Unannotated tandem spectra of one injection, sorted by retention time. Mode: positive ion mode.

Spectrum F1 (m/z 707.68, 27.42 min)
267.0462:0.104
287.1627:0.115
312.1115:0.184
313.0695:0.150
327.1514:0.104
358.2166:0.112
367.1958:0.231
372.1379:0.122
373.1911:0.306
386.3163:0.112
389.8791:0.111
397.1793:0.106
443.2225:0.116
505.2617:0.123
507.2832:0.278
517.0916:0.110
572.9125:0.138
578.9763:0.120
595.1537:0.169
618.2869:0.155
621.3858:0.142
624.8540:0.230
627.1917:0.168
643.7291:0.205
647.4706:0.216
648.2829:0.123
652.1422:0.139
661.7584:0.342
664.2117:0.143
665.0806:0.102
671.4860:0.180
674.9886:0.114
675.8558:0.133
679.4973:0.280
689.2664:1.000
690.2424:0.441

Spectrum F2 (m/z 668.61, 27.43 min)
276.1475:0.152
286.1563:0.164
305.0848:0.159
330.0997:0.144
338.0263:0.156
355.1786:0.194
358.0867:0.266
384.2646:0.612
397.3780:0.160
398.1149:0.308
399.4332:0.132
405.4921:0.139
413.2844:0.134
415.9846:0.359
457.7346:0.133
480.9220:0.406
482.0099:1.000
490.4256:0.158
506.3908:0.166
507.1503:0.185
507.9605:0.226
523.0212:0.240
540.3973:0.147
541.3644:0.229
588.7628:0.231
605.4188:0.218
608.2979:0.185
614.2274:0.160
621.2604:0.193
624.2183:0.277
625.2954:0.354
633.1740:0.420
636.2249:0.367
641.0449:0.167
650.3401:0.959
651.2396:0.937

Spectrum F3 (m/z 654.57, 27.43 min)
304.9638:0.112
327.2908:0.176
336.9364:0.112
343.1673:0.159
355.2571:0.211
357.9761:0.122
370.1247:0.134
379.3062:0.123
383.3362:0.142
396.0487:0.125
397.8967:0.123
401.2992:0.119
406.2014:0.143
453.2057:0.156
473.5626:0.147
493.2180:0.190
497.3602:0.168
498.3305:0.176
499.0475:0.123
527.1970:0.212
552.8366:0.159
555.5468:0.234
571.0180:0.148
573.4340:0.116
581.3618:0.160
592.2455:0.267
593.2039:0.144
595.2892:0.245
599.1118:0.158
610.4249:0.246
618.4627:0.217
619.2138:0.233
627.3473:0.158
636.2794:1.000
637.0751:0.439
637.7098:0.119

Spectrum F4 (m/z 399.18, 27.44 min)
239.1678:0.070
258.9709:0.043
271.2323:0.071
272.0882:0.062
273.1360:0.050
299.0961:0.048
305.2449:0.046
311.1773:0.067
313.2130:0.109
314.1451:0.042
315.1000:0.045
319.2312:0.177
320.1893:0.049
322.1312:0.044
325.0744:0.061
327.2749:0.070
328.1949:0.052
329.2785:0.064
331.3265:0.049
337.3016:0.108
338.1543:0.046
339.0501:0.143
339.8205:0.048
340.4214:0.059
341.1305:0.064
353.2717:0.073
354.1248:0.072
355.0760:0.362
356.2482:0.126
363.1433:0.148
367.0476:0.081
371.0887:0.199
372.2080:0.079
380.3652:0.127
381.1448:1.000
382.1967:0.340

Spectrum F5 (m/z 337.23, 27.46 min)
247.0225:0.047
251.0836:0.064
252.2032:0.042
264.1065:0.041
275.1292:0.069
276.0556:0.099
277.0358:0.092
278.1298:0.140
279.2299:0.053
282.2380:0.047
291.2070:0.175
292.1578:0.129
293.1901:0.079
294.1416:0.091
295.2751:0.151
296.1821:0.052
301.1340:0.076
302.3163:0.072
305.1827:0.082
306.0384:0.044
307.1508:0.045
309.0842:0.194
310.2044:0.059
318.2445:0.071
319.0764:1.000
320.1040:0.433
321.0597:0.069
322.0097:0.045

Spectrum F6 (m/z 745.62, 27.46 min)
310.1323:0.095
321.2682:0.066
322.8383:0.061
361.3753:0.106
392.2052:0.073
396.2068:0.115
399.1701:0.217
405.1637:0.059
426.0517:0.103
436.2379:0.071
447.1350:0.118
463.3175:0.059
468.2973:0.123
484.3280:0.098
487.2729:0.076
550.3699:0.073
569.3320:0.089
617.2679:0.217
633.3616:0.085
636.9429:0.102
652.4891:0.089
663.2167:0.061
670.4111:0.066
676.9319:0.102
681.1537:0.240
683.7337:0.073
685.2327:0.083
687.1834:0.067
699.0731:0.290
701.1414:0.093
702.4828:0.119
703.4572:0.087
709.2104:0.182
715.3301:0.087
727.4155:1.000
728.2302:0.228

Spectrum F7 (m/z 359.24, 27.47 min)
213.0594:0.053
213.9235:0.034
228.1268:0.040
257.1182:0.060
260.1989:0.065
270.2667:0.038
271.1348:0.038
272.2024:0.061
285.1336:0.045
286.0345:0.043
287.1771:0.064
288.1298:0.041
291.1642:0.036
295.2903:0.071
297.1247:0.084
299.1523:0.114
300.1678:0.116
301.1689:0.098
302.2499:0.035
303.2260:0.037
313.1981:0.103
314.1557:0.128
315.1288:0.148
316.0539:0.194
317.0587:0.075
317.9594:0.036
324.1826:0.048
328.0404:0.039
329.0840:0.048
330.0116:0.049
331.1170:0.192
332.1514:0.159
340.2039:0.101
341.0898:0.730
342.1691:0.358
359.2401:1.000

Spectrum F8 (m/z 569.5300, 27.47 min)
205.1888:0.044
277.3177:0.067
329.3874:0.043
366.1919:0.045
369.2650:0.056
400.3840:0.057
405.0421:0.062
416.1657:0.046
435.3677:0.071
439.3264:0.044
442.2101:0.058
481.3559:0.054
483.0455:0.062
486.0843:0.065
488.1310:0.049
507.0905:0.043
508.2623:0.052
509.3459:0.047
509.9850:0.118
510.5500:0.060
511.3484:0.143
520.4778:0.045
523.3018:0.106
524.3353:0.079
525.2432:0.228
526.3885:0.066
527.0848:0.053
533.1963:0.129
533.9668:0.162
537.3312:0.058
541.3203:0.072
542.2767:0.070
551.2824:1.000
552.1814:0.698
553.3660:0.078
560.2817:0.055

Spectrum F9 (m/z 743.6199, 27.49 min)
345.1243:0.108
369.1195:0.126
375.4372:0.148
381.2863:0.106
399.2948:0.124
403.2410:0.126
435.0949:0.312
437.2813:0.121
482.1058:0.120
488.5032:0.093
489.2858:0.106
491.1314:0.086
535.9301:0.162
543.6182:0.089
568.3464:0.079
593.2567:0.116
597.1798:0.118
613.3599:0.134
615.5507:0.295
662.9573:0.241
663.5921:0.205
664.3555:0.082
669.9606:0.079
674.8455:0.099
681.0999:0.113
686.0197:0.168
698.9385:0.264
699.5734:0.276
700.6575:0.148
706.9578:0.116
715.0387:0.104
724.7801:0.232
725.3788:1.000
725.9927:0.289
726.6309:0.191
727.5151:0.133

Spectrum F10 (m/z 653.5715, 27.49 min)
186.9212:0.176
316.9717:0.136
327.1303:0.115
370.0637:0.235
371.3257:0.171
376.1882:0.116
383.1584:0.691
401.1631:0.125
420.2270:0.110
435.3013:0.110
440.2599:0.186
451.2062:0.144
463.2583:0.170
475.0252:0.108
507.2191:0.394
522.1105:0.131
531.5035:0.151
533.5420:0.191
557.1406:0.125
565.4003:0.115
566.5974:0.111
571.1694:0.129
578.3719:0.154
581.0865:0.115
589.2513:0.121
593.3988:0.233
607.1088:0.313
607.8914:0.183
609.2975:0.449
610.1734:0.258
615.0100:0.120
617.3570:0.198
623.2020:0.191
625.4474:0.266
635.2344:1.000
636.0511:0.950

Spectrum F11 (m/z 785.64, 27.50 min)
290.1772:0.124
304.0159:0.196
315.3746:0.157
334.3235:0.134
348.2958:0.149
390.2060:0.132
396.2619:0.116
399.2332:0.262
404.3026:0.144
421.2137:0.103
439.2803:0.125
441.1402:0.168
444.9460:0.222
449.0801:0.293
455.1728:0.143
476.9361:0.220
487.3025:0.197
611.3486:0.146
657.1948:1.000
683.1863:0.895
694.8066:0.108
701.1295:0.287
703.5897:0.258
705.1951:0.228
717.5988:0.260
725.1074:0.200
726.2089:0.294
727.4011:0.197
741.2754:0.649
742.3469:0.192
743.4772:0.736
749.2546:0.299
752.3380:0.109
766.9828:0.895
767.5972:0.289
769.4431:0.157

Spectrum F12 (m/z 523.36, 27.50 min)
211.0081:0.270
267.1928:0.199
298.3162:0.057
311.2101:0.049
313.2603:0.074
332.7917:0.052
344.3148:0.049
351.8184:0.062
357.7918:0.055
359.2005:0.076
361.1277:0.060
363.1255:0.116
364.2789:0.082
377.0545:0.080
409.1481:0.056
440.2184:0.065
461.1939:0.072
463.2517:0.086
464.1411:0.136
465.3325:0.055
477.1153:0.104
478.3803:0.097
479.1411:0.241
480.2559:0.160
481.2617:0.080
486.7655:0.049
487.3559:0.057
491.1808:0.053
495.1471:0.098
496.0598:0.060
496.8629:0.067
505.1341:1.000
506.0961:0.370
507.0483:0.057
514.3649:0.191
514.8987:0.050

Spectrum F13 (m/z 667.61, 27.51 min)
270.1621:0.099
293.2223:0.133
333.7746:0.094
359.2576:0.303
369.3352:0.105
378.0334:0.091
389.3862:0.116
403.3038:0.092
420.1817:0.098
437.3933:0.112
449.3781:0.099
480.7352:0.095
481.2368:0.099
491.0682:0.170
494.0160:0.088
505.1270:0.145
508.3472:0.103
517.1173:0.131
527.2228:0.103
539.3593:0.131
595.3636:0.121
603.3694:0.174
607.2491:0.227
609.3690:0.101
621.9836:0.396
623.0568:0.241
623.8624:0.177
624.5245:0.216
631.5052:0.111
632.3316:0.138
635.1404:0.160
639.2421:0.135
639.8977:0.143
640.5787:0.130
649.2687:1.000
650.3461:0.424

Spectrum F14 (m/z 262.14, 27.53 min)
162.1159:0.042
176.0918:0.050
188.0598:0.042
189.0775:0.044
190.0627:0.063
191.9603:0.063
202.0620:0.111
203.0614:0.104
204.1269:0.071
216.1942:0.151
217.0713:0.095
218.1143:0.133
219.0938:0.073
220.1499:0.120
220.9860:0.056
230.0506:0.070
231.1373:0.047
232.1590:0.052
233.1135:0.060
234.1553:0.143
243.1713:0.078
244.0630:1.000
245.0918:0.164
247.1325:0.060

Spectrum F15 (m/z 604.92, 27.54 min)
271.2856:0.085
333.1764:0.142
347.0238:0.111
381.2690:0.097
404.9882:0.100
416.3272:0.102
431.2271:0.117
450.1783:0.092
459.3650:0.166
461.2606:0.163
476.5061:0.096
477.3163:0.370
480.1960:0.085
487.0600:0.136
487.7279:0.219
491.1871:0.175
493.2402:0.092
521.8691:0.207
525.2440:0.107
528.1578:0.097
531.2422:0.099
532.3604:0.156
540.1397:0.088
544.2797:0.193
545.1628:0.222
546.2377:0.162
549.0898:0.105
559.1658:0.356
560.2087:0.226
561.0223:0.346
568.5525:0.231
577.0468:0.174
577.5978:0.108
586.3107:0.922
587.0989:1.000
587.7735:0.086

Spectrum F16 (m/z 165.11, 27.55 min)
83.0572:0.251
109.0356:0.079
122.1097:0.101
122.9855:0.254
123.9287:1.000
136.0610:0.048
136.9749:0.195
137.9713:0.052
146.9293:0.177
148.0784:0.764

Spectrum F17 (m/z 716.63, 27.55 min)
328.8682:0.142
347.2453:0.135
362.3352:0.145
377.2399:0.114
387.1410:0.127
388.2966:0.158
395.3045:0.114
396.2348:0.111
399.3277:0.111
403.0905:0.198
442.4566:0.108
466.4607:0.106
480.3257:0.148
557.2490:0.105
575.4341:1.000
580.2969:0.112
586.3322:0.152
589.4209:0.213
614.4848:0.112
631.3240:0.127
635.6497:0.112
648.2619:0.314
658.4451:0.181
670.8893:0.308
671.9445:0.336
673.2464:0.181
678.4020:0.108
680.4240:0.107
688.3132:0.250
689.3831:0.182
693.2790:0.205
697.9817:0.406
698.5012:0.472
699.2590:0.553
706.9158:0.107
708.2996:0.232

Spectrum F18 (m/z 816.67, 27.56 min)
291.9462:0.151
361.4395:0.133
368.4048:0.119
391.1686:0.105
397.1187:0.211
435.0698:0.180
446.4430:0.233
448.9296:0.192
494.2363:0.122
511.3250:0.145
517.4977:0.195
521.5515:0.236
554.1772:0.143
652.3542:0.168
661.1615:0.102
670.2498:0.221
684.0914:0.153
687.6644:0.165
688.3636:0.355
701.1953:0.133
726.4044:0.198
734.3120:0.117
735.4064:0.121
752.3955:0.116
753.9487:0.160
757.7366:0.173
758.2946:1.000
758.8076:0.105
762.8157:0.113
772.1429:0.156
773.4040:0.356
774.3236:0.599
774.9005:0.206
780.2763:0.336
788.3632:0.104
798.2048:0.747

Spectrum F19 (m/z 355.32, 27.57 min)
295.1633:0.076
296.1653:0.076
312.7413:0.040
313.2767:1.000
314.1920:0.744
331.0542:0.250
332.0096:0.260
337.1273:0.103
338.2707:0.041

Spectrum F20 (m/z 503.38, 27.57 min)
192.9290:0.080
234.9960:0.063
327.1221:0.059
335.9872:0.062
343.1639:0.106
356.9691:0.165
366.3603:0.059
379.4338:0.070
387.3093:0.060
389.2825:0.055
390.1356:0.059
415.1209:0.087
419.2966:0.094
428.8731:0.065
431.5249:0.063
441.2834:0.167
442.3496:0.066
443.2386:0.089
443.9986:0.057
444.8607:0.113
445.3628:0.109
447.3631:0.153
457.0221:0.165
458.1670:0.090
459.1042:0.458
460.1853:0.146
461.1028:0.263
462.0226:0.055
467.1302:0.182
472.2185:0.116
474.2336:0.057
475.3295:0.080
476.1792:0.233
485.0914:1.000
486.1172:0.748
487.1319:0.729

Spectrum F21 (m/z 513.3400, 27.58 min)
241.1278:0.085
259.2649:0.120
279.0605:0.047
311.1431:0.069
315.0975:0.043
347.3093:0.043
361.3695:0.058
367.3876:0.041
397.3827:0.053
403.3546:0.048
425.1508:0.040
439.1454:0.040
441.1622:0.214
442.3180:0.055
445.2289:0.040
451.1013:0.080
453.0492:0.107
454.1341:0.056
455.0609:0.047
467.1478:0.052
469.3037:0.298
470.3979:0.130
471.4019:0.052
477.2661:0.145
478.3035:0.045
481.3176:0.045
483.1998:0.050
485.1532:0.189
485.9757:0.055
494.3085:0.077
495.0783:1.000
496.1500:0.359

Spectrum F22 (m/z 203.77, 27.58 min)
121.0636:0.096
122.0395:0.055
122.9406:0.059
125.9642:0.482
134.1047:0.103
137.9189:0.041
145.0588:0.061
146.0147:0.072
147.0383:0.143
148.0963:0.160
157.9577:0.101
158.9611:0.134
160.1450:0.202
161.0623:0.316
162.0021:0.525
162.9252:0.252
164.0953:0.050
167.8901:0.255
174.0260:0.243
175.0835:0.505
176.0143:0.391
185.0258:0.199
185.9745:1.000
187.0432:0.240
188.0324:0.240

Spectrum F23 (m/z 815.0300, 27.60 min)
309.2597:0.416
344.2777:0.232
363.1210:0.220
395.1417:0.257
420.0417:0.356
457.9671:0.265
482.2960:0.223
493.1397:0.288
494.4704:0.226
495.0538:0.281
527.2901:0.364
541.5464:0.211
543.3219:0.253
605.3677:0.299
613.0886:0.290
626.2020:0.274
650.4153:0.207
657.2313:0.432
659.5417:0.246
668.1142:0.435
669.0724:0.272
670.3434:0.240
685.4431:0.374
686.6569:0.314
722.9923:0.283
733.0613:0.277
734.0688:0.244
736.2277:0.249
741.4667:0.219
753.3156:0.426
754.3076:1.000
756.8686:0.215
770.6956:0.263
778.3315:0.751
786.7800:0.317
796.5569:0.675

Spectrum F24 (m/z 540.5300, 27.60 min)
256.2193:0.766
311.3232:1.000
477.3531:0.042
482.2490:0.050
483.2214:0.043
496.2656:0.080
497.1766:0.153
499.1849:0.055
504.2333:0.068
522.1714:0.339
523.1780:0.246

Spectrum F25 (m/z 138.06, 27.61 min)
68.9911:0.100
93.0799:0.064
96.8653:1.000
109.9091:0.414
110.9883:0.115
119.9725:0.152
120.9817:0.484

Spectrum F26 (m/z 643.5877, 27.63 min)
239.2487:0.162
294.0142:0.135
351.1818:0.099
360.1459:0.137
368.1594:0.097
389.0739:0.127
391.1134:0.113
397.2231:0.098
417.1182:0.138
443.2402:0.100
481.1947:0.143
497.2594:0.144
515.2107:0.228
516.3088:0.110
521.3082:0.232
551.2978:0.143
554.9432:0.143
564.2889:0.139
575.4312:0.326
583.1475:0.181
584.2357:0.116
585.3267:0.182
597.0037:0.242
598.2689:0.156
599.3005:0.314
600.3224:0.122
602.3603:0.118
605.5364:0.150
607.1928:0.162
608.1662:0.255
615.0294:0.225
616.2776:0.235
625.0945:0.728
625.8345:1.000
626.4659:0.157
627.1876:0.130

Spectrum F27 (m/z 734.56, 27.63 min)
265.3295:0.237
322.1800:0.159
334.2838:0.101
344.2427:0.111
356.2885:0.206
365.0033:0.122
372.3314:0.101
383.1693:0.103
389.1939:0.116
396.2856:0.123
400.3503:0.215
411.2537:0.296
416.1522:0.153
425.1543:0.117
436.1525:0.174
468.3109:0.146
479.5035:0.123
481.3398:0.198
505.5677:0.109
518.5742:0.109
588.2721:0.269
606.5297:0.439
653.1025:0.165
653.9218:0.124
656.3623:0.125
672.3345:0.109
678.2453:0.168
688.0517:0.222
690.3638:0.229
698.1768:0.154
698.7415:0.280
702.6199:0.114
706.3826:0.136
715.4102:0.121
716.0901:0.814
716.7288:1.000

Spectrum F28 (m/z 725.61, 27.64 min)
335.2741:0.091
357.2114:0.109
413.1387:0.110
419.1458:0.083
427.2438:0.089
430.6761:0.176
431.2085:1.000
445.3171:0.385
447.1963:0.167
448.9473:0.317
449.4510:0.085
460.4298:0.125
467.5143:0.088
472.1602:0.098
473.3538:0.124
481.1913:0.086
491.1893:0.074
535.2526:0.186
555.5336:0.088
558.4997:0.097
560.8887:0.095
587.5764:0.099
591.0927:0.103
597.3585:0.200
609.3292:0.190
657.6800:0.090
665.3061:0.127
666.4155:0.099
669.2533:0.084
679.9697:0.100
683.0423:0.182
689.1838:0.218
690.0960:0.109
698.3659:0.153
707.1017:0.819
708.4021:0.140

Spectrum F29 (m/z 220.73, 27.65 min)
109.0551:0.040
121.9833:0.047
133.9960:0.055
134.9714:0.071
135.9331:0.068
138.0644:0.044
147.0932:0.041
148.0354:0.045
149.0170:0.049
149.9584:0.136
150.9569:0.064
151.9374:0.055
160.0568:0.088
161.0415:0.161
162.1143:0.189
164.0220:0.103
165.1580:0.112
174.1333:0.112
175.0880:0.145
176.0343:0.159
177.1390:0.169
178.0222:0.303
179.0853:0.425
179.9896:0.062
185.1301:0.048
189.1811:0.047
190.0632:0.070
191.0308:0.097
192.0751:0.303
193.1425:0.198
202.0479:0.698
203.0416:1.000
204.0893:0.547
205.0488:0.098
205.9838:0.041

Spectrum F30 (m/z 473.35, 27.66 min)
327.2000:0.063
357.1112:0.102
389.3180:0.048
400.2090:0.060
411.1469:0.043
412.0467:0.061
413.2386:1.000
414.2105:0.044
415.1728:0.098
427.1394:0.140
428.0968:0.056
429.1135:0.141
430.2386:0.227
431.2363:0.955
438.0880:0.051
445.2802:0.090
446.0997:0.069
454.0462:0.042
454.6564:0.117
455.2753:0.389
456.2738:0.223

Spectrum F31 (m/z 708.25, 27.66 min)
334.1628:0.163
360.3043:0.458
363.3682:0.282
371.3532:0.179
372.1823:0.285
380.9291:0.228
386.0602:0.125
419.4282:0.153
438.4479:0.162
534.6392:0.268
535.1992:0.174
539.5955:0.177
543.5068:0.124
547.9415:0.316
580.4122:0.645
607.1657:0.124
621.7571:0.130
637.3394:0.162
638.7194:0.145
646.2315:0.294
647.2943:0.209
650.4952:0.117
661.9329:0.517
662.6841:0.356
663.5374:0.386
664.3156:0.428
671.4867:0.199
673.2616:0.144
675.3914:0.132
678.9007:0.219
680.4031:0.167
685.3756:0.175
690.1356:1.000
690.8915:0.619
691.4235:0.437
700.7384:0.163

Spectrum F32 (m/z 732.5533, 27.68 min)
287.1453:0.325
294.0647:0.102
345.0529:0.153
367.2631:0.122
387.4484:0.146
388.1588:0.148
402.1485:0.132
432.2364:0.110
442.3788:0.114
460.2325:0.140
468.3384:0.275
494.4901:0.199
496.2083:0.272
500.0472:0.134
504.4657:0.228
512.4934:0.129
534.3948:0.120
549.3077:0.189
558.3068:0.126
575.1266:0.167
604.2742:0.381
605.1588:0.153
613.5118:0.107
616.3880:0.142
620.4081:0.118
630.8965:0.142
637.5331:0.109
672.2226:0.119
686.1721:0.102
686.9971:0.121
688.4393:0.323
696.6013:0.125
697.1195:0.483
702.5512:0.146
704.6838:0.173
714.1726:1.000

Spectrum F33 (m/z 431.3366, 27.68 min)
385.2743:0.072
386.1831:0.053
387.2350:0.082
388.3073:0.047
403.1185:0.081
413.2056:1.000
414.1345:0.154

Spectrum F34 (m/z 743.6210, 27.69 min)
348.4022:0.130
360.2927:0.129
368.3464:0.084
389.2246:0.076
415.3950:0.095
426.4206:0.172
429.3229:0.097
455.3265:0.099
489.2570:0.108
527.0300:0.113
530.4208:0.094
568.2591:0.081
571.2500:0.088
603.5574:0.106
613.3684:0.097
617.1292:0.107
621.2095:0.078
627.9486:0.226
658.5549:0.129
659.1405:0.133
665.1993:0.106
670.2584:0.076
672.4595:0.075
681.4218:0.078
685.6266:0.128
698.3783:0.148
699.1815:0.254
700.2762:0.214
701.3234:0.131
708.1761:0.082
708.8011:0.326
712.2408:0.153
715.6016:0.095
726.3591:1.000
727.2708:0.342
734.9843:0.077

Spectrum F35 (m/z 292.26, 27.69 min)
178.1087:0.062
190.0860:0.060
192.9839:0.042
206.1587:0.055
207.0901:0.042
218.0169:0.042
219.1653:1.000
230.2310:0.055
232.0253:0.090
233.0916:0.106
234.1410:0.068
245.9706:0.093
247.1910:0.129
248.1018:0.153
249.1235:0.054
250.1529:0.119
251.0461:0.052
256.0746:0.041
260.0572:0.048
263.1119:0.057
264.1208:0.198
265.0080:0.062
274.1177:0.943
275.1652:0.310
277.0727:0.046

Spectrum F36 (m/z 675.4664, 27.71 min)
299.2622:0.016
344.9533:0.021
347.1613:0.023
374.0488:0.015
391.2961:0.018
393.1608:0.014
403.1825:0.018
419.2251:0.181
423.2194:0.020
427.9843:0.015
437.0459:0.014
444.4575:0.014
468.5392:0.015
515.1716:0.021
519.3226:0.017
529.4519:0.016
539.1953:0.019
547.1897:0.059
571.5006:0.016
576.3140:0.015
596.0037:0.026
604.4564:0.021
608.8722:0.018
611.4907:0.017
613.1241:0.020
617.1058:0.017
617.8238:0.017
629.0566:0.026
631.3530:0.078
632.3323:0.020
638.7177:0.015
639.2523:0.016
640.2748:0.018
657.2093:0.156
658.2420:0.048
675.4727:1.000

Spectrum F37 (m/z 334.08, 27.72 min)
174.1239:0.043
188.0909:0.044
210.9915:0.042
220.1415:0.046
232.1523:0.045
235.0983:0.042
245.2437:0.054
246.1634:0.046
249.1957:0.040
260.0295:0.060
262.1489:0.069
262.9777:0.043
270.1459:0.063
272.0833:0.112
273.2574:0.087
274.1549:0.141
275.1323:0.104
276.1162:0.063
287.2368:0.125
288.1552:0.215
289.2275:0.089
290.2018:0.193
291.1919:0.047
298.1678:0.068
302.2980:0.087
303.1896:0.049
305.1227:0.057
306.2350:0.229
315.1245:0.437
316.1651:1.000
317.0756:0.190
319.0151:0.047

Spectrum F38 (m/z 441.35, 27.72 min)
259.2043:0.053
277.9722:0.056
295.1265:0.082
313.2682:0.047
314.0528:0.053
316.2542:0.065
321.0626:0.044
322.1243:0.076
341.2380:0.063
350.1232:0.044
353.0588:0.069
359.1238:0.083
367.1747:0.058
370.2928:0.079
377.1935:0.061
379.1062:0.073
381.1383:0.113
382.2010:0.117
383.2065:0.113
393.3113:0.044
394.1378:0.049
395.2169:0.179
396.0887:0.158
397.2102:0.438
398.2186:0.098
399.1814:0.105
400.2664:0.065
405.1788:0.089
406.2268:0.080
409.2033:0.045
411.8318:0.046
413.1066:0.167
414.1969:0.208
423.2241:1.000
424.1436:0.431
425.1826:0.051

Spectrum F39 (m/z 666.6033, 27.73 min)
311.9998:0.118
317.2047:0.171
349.2132:0.126
357.3309:0.139
373.9612:0.145
409.2926:0.167
444.3604:0.102
470.2452:0.215
506.5150:0.186
515.1547:0.115
518.0206:0.110
534.1343:0.131
539.3102:0.245
556.4429:0.114
557.4446:0.212
561.9471:0.120
565.5405:0.110
586.9334:0.159
595.5420:0.109
598.9316:0.114
602.5529:0.210
603.3623:0.242
607.3760:0.255
608.8145:0.120
609.4998:0.237
620.1121:0.205
621.0682:0.150
622.3780:0.204
623.4633:0.420
625.6165:0.253
630.3728:0.292
633.9330:0.211
637.0474:0.231
638.1361:0.165
648.2537:1.000
649.4125:0.951

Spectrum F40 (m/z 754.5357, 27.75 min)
571.2947:0.228
591.2039:0.042
695.3087:1.000
695.8452:0.058
710.3140:0.041
736.3243:0.053
737.2355:0.044

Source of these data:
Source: Ircinia campana
Mass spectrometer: 7T LTQ FT Ultra, Thermo Fisher Scientific
Study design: Dissolved organic matter in reef seawater was profiled to test how sponge metabolism changes its composition. Seawater entering (inhalant) and exiting (exhalent) two Caribbean sponge species was compared with off reef seawater.
Material: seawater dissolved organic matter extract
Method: reverse phase LC, positive ESI, FT-ICR
Setting: near-shore hard bottom reef
Treatment: exhalent seawater
Title: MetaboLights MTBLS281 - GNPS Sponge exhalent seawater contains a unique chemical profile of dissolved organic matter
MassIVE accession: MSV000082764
